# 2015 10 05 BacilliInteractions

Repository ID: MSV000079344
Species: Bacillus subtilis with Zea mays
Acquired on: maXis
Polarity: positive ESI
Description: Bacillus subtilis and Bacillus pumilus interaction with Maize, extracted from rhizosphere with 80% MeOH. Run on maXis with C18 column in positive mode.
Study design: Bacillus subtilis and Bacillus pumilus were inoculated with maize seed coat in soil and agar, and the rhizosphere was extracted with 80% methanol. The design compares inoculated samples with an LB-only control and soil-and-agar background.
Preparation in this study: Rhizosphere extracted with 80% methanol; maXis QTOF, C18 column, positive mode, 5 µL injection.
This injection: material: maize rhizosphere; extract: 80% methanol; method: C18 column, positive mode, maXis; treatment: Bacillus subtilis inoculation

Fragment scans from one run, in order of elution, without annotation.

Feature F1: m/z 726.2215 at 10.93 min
peak_mz | Relative intensity %
--- | ---
117.093 | 31
124.082 | 29
146.093 | 36
157.102 | 35
186.123 | 27
409.265 | 37
438.287 | 28
467.306 | 37
496.332 | 27
505.330 | 37
525.348 | 27
554.869 | 27
679.456 | 28
726.218 | 100

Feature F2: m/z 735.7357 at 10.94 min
peak_mz | Relative intensity %
--- | ---
115.075 | 57
117.091 | 60
133.085 | 87
157.104 | 93
177.108 | 65
186.124 | 60
244.162 | 57
380.240 | 74
409.259 | 64
438.278 | 100
447.281 | 86
481.314 | 63
496.331 | 96
505.330 | 78

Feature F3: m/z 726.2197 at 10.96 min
peak_mz | Relative intensity %
--- | ---
146.092 | 18
190.120 | 21
244.164 | 20
380.246 | 27
389.248 | 25
409.267 | 26
409.765 | 18
438.286 | 33
447.295 | 21
467.301 | 21
496.327 | 29
554.364 | 25
563.370 | 21
726.219 | 100

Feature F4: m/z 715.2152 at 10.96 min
peak_mz | Relative intensity %
--- | ---
124.081 | 32
186.124 | 19
389.250 | 25
409.259 | 21
409.768 | 19
438.283 | 21
447.288 | 19
467.305 | 23
496.325 | 22
505.325 | 18
525.348 | 20
563.370 | 18
679.457 | 17
715.212 | 100
